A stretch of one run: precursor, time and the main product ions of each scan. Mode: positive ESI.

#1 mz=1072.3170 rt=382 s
221.085	6
223.063	7
281.051	25
297.082	11
341.018	21
355.070	100
356.072	7
371.101	90
372.102	8
429.089	56
430.090	6
445.119	40
503.107	21
519.139	6

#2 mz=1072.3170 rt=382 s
281.050	21
295.103	8
341.018	9
355.070	69
371.101	96
372.102	9
429.088	46
445.120	47
446.121	6
503.107	27
519.138	11
1037.268	23
1038.269	9
1072.307	100

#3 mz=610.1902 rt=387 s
73.047	17
147.066	10
207.031	2
221.084	21
222.083	3
266.999	12
281.051	19
282.053	2
326.967	3
355.071	100
356.071	14
400.985	7
415.036	7
489.056	2

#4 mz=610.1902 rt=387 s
73.046	5
147.065	2
221.084	20
266.997	2
281.051	12
282.052	2
355.070	100
356.070	10
371.101	7
400.982	1
415.037	4
489.056	2
577.127	5
610.185	95

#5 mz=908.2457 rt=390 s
75.090	13
223.066	11
281.052	35
297.083	37
341.015	21
355.071	90
356.069	8
371.101	100
429.087	56
430.087	8
445.121	56
446.122	15
885.631	9
908.238	7

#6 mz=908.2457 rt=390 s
147.065	8
223.060	8
281.049	22
297.083	5
355.071	32
371.100	88
372.100	6
429.087	19
445.118	41
446.121	10
503.105	8
519.141	9
522.125	10
908.236	100

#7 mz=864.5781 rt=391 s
146.982	4
184.069	2
467.255	1
599.501	3
600.508	1
723.496	13
724.496	1
782.568	100
783.569	22
864.570	5

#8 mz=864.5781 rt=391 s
86.098	4
146.980	3
185.072	1
405.239	1
599.502	2
723.498	3
770.119	1
782.568	76
783.306	1
783.568	9
783.974	1
864.570	100

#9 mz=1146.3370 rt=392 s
221.084	15
223.063	8
281.051	30
297.082	7
341.018	21
355.070	94
356.070	9
371.101	100
372.101	11
429.089	67
430.088	7
445.120	36
503.108	17
1146.328	7

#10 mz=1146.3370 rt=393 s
221.083	8
281.050	18
341.021	6
355.069	64
371.102	75
372.101	12
429.089	48
445.120	38
446.122	7
503.107	25
519.143	11
1111.287	22
1112.290	10
1146.327	100

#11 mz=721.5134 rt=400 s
60.058	30
69.032	20
80.947	22
181.099	11
184.072	41
347.296	11
380.328	6
397.274	17
551.325	19
580.524	14
626.413	17
639.492	100
640.498	58
663.491	21

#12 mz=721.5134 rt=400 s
80.949	2
184.075	9
393.989	3
397.277	4
479.343	2
551.321	5
580.534	4
623.500	3
639.437	2
639.496	33
640.504	6
652.108	2
663.496	3
721.507	100

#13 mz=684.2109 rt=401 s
73.047	20
147.064	11
207.032	16
221.084	45
281.051	22
295.102	9
339.289	40
341.018	75
342.018	8
355.070	55
356.069	13
429.088	100
430.089	21
684.203	10

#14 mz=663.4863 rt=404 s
439.203	1
495.264	5
551.327	8
552.331	1
607.391	24
608.392	5
663.488	100

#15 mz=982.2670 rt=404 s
223.065	15
267.003	6
281.050	42
297.081	21
341.019	27
355.069	100
356.071	8
371.101	99
372.100	12
429.089	54
430.088	5
445.120	51
503.107	11
982.256	5

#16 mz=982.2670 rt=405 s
223.064	8
281.050	11
297.081	14
341.020	5
355.069	54
356.070	7
371.101	100
372.100	8
429.086	28
445.119	82
446.120	8
503.104	10
519.136	12
982.255	91

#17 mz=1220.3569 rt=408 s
73.047	12
221.084	19
281.050	42
297.082	10
341.016	10
355.069	100
371.101	77
429.087	70
445.121	48
446.121	12
503.104	22
504.106	7
519.138	8
785.581	9

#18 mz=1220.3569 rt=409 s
86.095	13
281.051	13
282.052	12
295.101	14
341.016	10
355.068	81
371.101	100
429.089	85
430.088	13
445.120	90
503.106	43
519.134	23
811.594	12
1185.302	19

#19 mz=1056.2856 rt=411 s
73.047	11
223.062	7
281.051	30
297.082	8
341.017	17
355.070	98
356.071	9
371.101	100
372.102	11
429.089	52
430.089	12
445.119	44
503.106	8
1056.272	15

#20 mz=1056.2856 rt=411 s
281.052	10
297.081	12
341.016	9
355.069	39
356.068	6
371.100	83
372.101	6
429.089	32
430.086	4
445.119	53
446.121	13
503.106	5
519.137	4
1056.275	100

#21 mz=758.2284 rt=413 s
73.046	19
147.065	24
207.032	14
221.085	33
281.051	100
282.053	10
295.102	10
326.965	7
341.017	22
355.070	31
415.036	21
429.089	39
430.089	7
503.109	35

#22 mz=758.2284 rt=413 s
147.065	2
184.072	3
221.084	6
281.052	31
282.050	4
295.104	3
296.101	3
341.016	6
355.067	8
415.038	4
429.089	17
503.107	24
504.108	5
758.221	100

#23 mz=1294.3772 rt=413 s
221.084	20
281.050	37
295.103	8
341.017	17
355.070	100
356.071	7
371.101	76
429.088	83
430.093	8
445.120	49
446.122	6
503.107	34
519.138	12
577.126	6

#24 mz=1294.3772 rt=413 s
221.084	14
223.062	6
281.050	26
295.104	8
341.018	8
355.069	83
356.071	7
371.102	100
429.089	74
445.120	47
446.121	7
503.107	38
519.137	13
577.126	8

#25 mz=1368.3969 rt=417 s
221.084	15
281.051	32
295.102	9
341.017	13
355.070	100
356.068	8
371.101	96
372.102	7
429.088	84
430.090	8
445.120	62
503.107	34
519.139	8
577.129	6

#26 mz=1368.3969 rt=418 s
221.084	13
281.050	25
295.102	9
341.017	9
355.069	100
369.122	10
371.101	99
372.101	8
429.089	88
430.088	7
445.119	75
503.107	47
519.137	12
577.126	15

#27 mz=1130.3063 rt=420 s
73.047	6
281.050	20
341.019	13
355.070	68
356.070	8
371.101	100
372.102	7
429.089	45
430.091	6
445.120	46
446.122	10
503.108	14
519.139	8
1130.290	11

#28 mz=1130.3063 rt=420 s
266.995	6
281.051	13
297.081	4
341.018	7
355.069	40
356.068	4
371.101	91
372.101	4
429.088	24
445.120	49
446.122	9
503.107	7
519.135	6
1130.294	100

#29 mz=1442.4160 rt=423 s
221.083	20
223.062	6
266.999	5
281.051	35
295.103	9
341.017	13
355.069	94
369.120	8
371.101	100
429.088	84
445.119	55
503.107	31
519.138	13
577.124	5

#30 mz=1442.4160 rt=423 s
221.084	12
281.050	37
295.103	9
341.019	22
355.070	74
356.071	12
369.121	8
371.101	100
429.089	85
430.090	7
445.119	57
503.107	40
519.141	9
577.125	11

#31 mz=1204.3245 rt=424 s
223.063	3
267.000	3
281.051	19
341.018	14
355.070	64
356.071	5
371.101	100
372.100	5
429.088	42
430.087	4
445.120	58
446.120	9
503.107	8
519.141	6

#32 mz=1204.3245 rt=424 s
73.046	7
147.065	5
267.000	6
281.050	23
341.021	10
355.070	34
356.073	8
371.101	100
372.102	14
429.087	32
445.120	78
446.119	5
503.106	11
519.140	12

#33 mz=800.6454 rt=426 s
85.100	1
86.097	1
138.092	1
184.073	27
221.078	2
390.303	1
496.407	1
513.885	1
518.374	2
519.383	4
628.528	1
659.597	6
716.490	1
800.637	100

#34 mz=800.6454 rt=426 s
81.068	3
86.097	1
125.002	1
138.091	3
184.072	16
357.065	1
395.045	2
395.170	3
521.128	1
638.709	1
659.592	4
660.600	4
719.114	3
800.636	100

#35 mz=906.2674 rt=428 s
147.064	10
207.029	9
221.085	36
244.257	5
281.049	42
282.048	10
295.102	19
341.018	29
355.069	87
415.028	5
429.087	100
430.086	34
503.103	16
577.133	6

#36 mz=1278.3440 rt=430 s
281.050	35
341.019	21
355.070	71
356.067	5
371.101	100
372.101	8
415.037	4
429.088	41
430.093	9
445.120	61
446.119	7
503.108	14
519.142	16
520.141	5

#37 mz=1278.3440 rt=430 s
221.083	8
281.050	38
297.081	7
341.019	6
355.069	51
371.101	100
372.101	11
415.031	6
429.089	33
445.120	68
446.121	13
503.105	15
519.136	14
741.200	8

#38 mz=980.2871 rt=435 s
147.066	7
207.032	13
221.084	58
281.051	88
282.051	9
295.104	23
341.019	11
355.069	51
415.036	15
429.088	100
430.087	11
503.107	55
504.107	13
980.276	28

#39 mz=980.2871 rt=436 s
221.084	11
266.997	2
281.051	12
282.052	2
295.102	4
355.068	10
369.123	3
415.037	3
429.088	19
430.088	2
503.105	17
504.106	4
963.249	5
980.276	100

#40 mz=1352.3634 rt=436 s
73.046	8
221.087	7
281.051	21
297.084	5
341.017	10
355.069	56
356.072	6
371.100	100
372.105	7
429.087	59
445.118	69
446.118	6
503.107	6
519.138	16

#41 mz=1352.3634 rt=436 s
267.003	6
281.050	15
297.082	5
341.018	7
355.072	43
356.068	7
371.101	100
429.088	24
445.121	57
446.122	8
447.092	6
503.108	10
519.138	23
593.156	7

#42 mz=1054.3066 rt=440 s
73.046	8
147.065	8
221.085	46
281.051	60
295.105	12
341.017	9
355.070	100
356.072	9
369.122	9
429.090	46
503.108	23
504.108	6
577.125	6
1054.294	29

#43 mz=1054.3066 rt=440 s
147.063	3
221.085	10
281.051	7
295.104	4
341.017	3
355.069	33
356.067	3
400.978	2
415.034	4
429.089	13
489.052	3
503.108	10
577.125	4
1054.296	100

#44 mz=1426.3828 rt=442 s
73.046	6
221.080	4
223.063	4
281.051	22
297.083	6
341.017	10
355.069	65
371.101	100
372.100	11
429.088	35
445.120	63
446.115	5
503.107	12
519.140	9

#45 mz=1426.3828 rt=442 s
73.045	10
207.036	7
281.053	13
341.019	20
355.071	41
356.071	6
371.101	100
429.090	47
445.120	64
446.122	6
503.107	12
519.135	16
577.122	5
595.132	12

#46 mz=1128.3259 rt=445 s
147.064	12
221.085	48
281.050	32
295.103	18
341.017	10
355.070	100
356.069	11
369.124	12
415.035	9
429.089	90
430.090	7
503.108	38
577.126	7
1128.314	37

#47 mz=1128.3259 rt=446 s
147.066	2
207.032	2
221.084	6
281.051	11
295.100	5
341.016	4
355.068	21
356.070	3
369.122	4
429.089	23
430.086	4
503.108	10
1111.285	2
1128.316	100

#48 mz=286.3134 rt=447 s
62.061	21
268.299	5
286.312	100

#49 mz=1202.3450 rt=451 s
147.065	11
207.029	14
221.084	44
281.051	55
295.106	15
341.016	13
355.071	58
356.071	7
369.123	11
429.089	100
503.106	62
504.105	8
651.144	7
1185.304	7

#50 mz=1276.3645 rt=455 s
73.048	5
147.065	7
221.084	48
281.051	40
295.104	23
341.017	8
355.069	100
356.068	9
369.123	7
415.034	10
429.088	72
430.092	8
503.107	39
577.130	8

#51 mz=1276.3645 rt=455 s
73.047	17
147.064	17
207.033	16
221.084	45
281.051	56
295.103	18
341.017	14
355.070	100
356.066	7
369.120	18
429.088	77
430.088	11
503.105	50
504.105	7

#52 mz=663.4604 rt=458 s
439.200	25
440.208	13
495.263	78
496.276	12
545.150	4
551.330	93
552.336	24
607.391	100
607.459	6
608.392	23
619.230	2
663.461	66

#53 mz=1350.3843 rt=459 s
73.046	7
147.064	14
207.033	11
221.085	78
266.999	7
281.050	74
295.102	24
341.016	9
355.070	100
356.071	14
369.121	22
429.088	99
503.107	48
504.110	7

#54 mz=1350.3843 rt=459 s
207.029	10
221.084	77
281.050	73
295.102	16
341.020	12
355.070	95
369.117	15
415.035	11
429.089	100
430.090	16
503.105	37
563.077	7
577.127	14
651.145	9

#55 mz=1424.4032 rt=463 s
73.046	9
221.084	71
266.999	7
281.051	55
295.103	40
341.017	15
355.070	90
369.121	18
415.038	14
429.088	100
430.088	21
503.107	50
504.108	8
577.126	6

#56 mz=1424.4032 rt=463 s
73.045	22
147.063	26
207.033	13
221.082	54
281.050	60
282.052	6
295.100	33
341.017	12
355.068	97
356.071	7
369.121	26
429.089	100
503.107	52
577.125	14

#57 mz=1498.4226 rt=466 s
73.045	10
207.032	10
221.084	59
281.049	60
295.103	52
341.019	14
355.069	100
369.119	10
370.118	8
415.034	14
429.088	87
430.090	9
503.105	62
577.126	9

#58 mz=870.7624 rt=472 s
107.089	13
137.135	10
201.159	7
285.219	13
313.268	13
551.502	62
552.504	6
574.492	8
575.492	6
597.480	32
598.490	4
870.758	100

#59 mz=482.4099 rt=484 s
85.103	63
87.042	9
89.059	100
121.031	17
131.070	14
133.085	79
239.149	14

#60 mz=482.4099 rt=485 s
81.067	6
87.038	27
89.059	33
90.062	11
134.089	19
177.111	35
183.208	18
195.121	7
211.134	18
283.174	100
465.383	16

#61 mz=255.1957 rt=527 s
107.084	21
191.175	20
195.137	8
223.103	18
255.194	100

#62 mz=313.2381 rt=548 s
85.103	27
179.050	15
296.057	100

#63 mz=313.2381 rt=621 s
125.094	15
175.058	6
251.138	3
313.234	100

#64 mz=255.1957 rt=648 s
109.101	26
196.142	16
255.193	100

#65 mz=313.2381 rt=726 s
228.163	3
281.185	5
296.328	9
313.236	100

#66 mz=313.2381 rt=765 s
62.979	20
84.088	15
268.269	4
272.255	8
313.235	100

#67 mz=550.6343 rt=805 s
107.049	14
108.052	5
130.155	5
147.080	2
149.056	3
150.063	6
158.105	2
169.071	2
246.102	2
281.176	2
420.358	3
421.364	4
550.629	100

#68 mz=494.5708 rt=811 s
161.019	2
237.149	10
494.566	100

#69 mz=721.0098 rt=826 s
228.983	31
268.997	43
270.000	11
392.989	82
433.002	24
434.008	6
474.992	81
515.007	23
516.008	7
556.995	100
597.007	8
598.011	6
638.998	25
721.002	12

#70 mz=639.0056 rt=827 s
64.979	12
104.993	5
186.997	9
188.000	2
228.985	100
229.986	1
269.000	20
270.002	4
310.990	1
352.976	1
392.991	17
435.005	1
474.991	2

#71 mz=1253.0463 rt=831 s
268.997	15
351.003	15
433.006	61
515.006	79
597.011	55
679.012	41
680.018	26
680.973	15
761.019	59
843.020	100
925.022	66
1007.026	56
1008.030	22
1089.032	32

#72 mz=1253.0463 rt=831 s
268.996	10
433.003	9
515.009	33
679.013	49
761.021	33
843.017	100
844.031	21
925.018	59
1007.026	71
1008.020	26
1089.027	77
1091.045	12
1171.028	55
1172.022	9

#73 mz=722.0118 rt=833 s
64.978	11
104.991	16
228.983	100
229.987	27
268.999	34
353.979	7
392.991	37
393.993	47
433.009	11
434.004	9
434.983	13
474.995	21
475.996	10
556.996	7

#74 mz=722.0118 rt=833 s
228.984	45
229.985	18
268.997	57
392.991	100
393.995	72
394.999	19
433.005	31
474.994	61
475.995	38
515.013	22
556.998	53
558.001	79
640.002	43
640.999	20

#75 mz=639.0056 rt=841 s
64.977	12
104.993	1
186.995	4
228.984	100
229.987	2
268.998	5
350.996	1
392.991	22
434.974	1
474.992	2
516.983	1

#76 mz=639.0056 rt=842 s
64.978	3
104.992	7
186.994	3
228.984	61
268.999	7
392.990	100
393.996	4
433.009	1
474.993	62
475.993	2
516.015	1
556.996	28
558.000	3
598.982	2

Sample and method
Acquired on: 6560 Q-TOF LC/MS
Study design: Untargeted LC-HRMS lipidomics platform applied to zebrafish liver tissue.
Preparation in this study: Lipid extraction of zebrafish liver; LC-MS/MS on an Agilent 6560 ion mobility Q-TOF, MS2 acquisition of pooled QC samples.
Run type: pooled QC
Project: Lipidomics of zebrafish liver tissues
MassIVE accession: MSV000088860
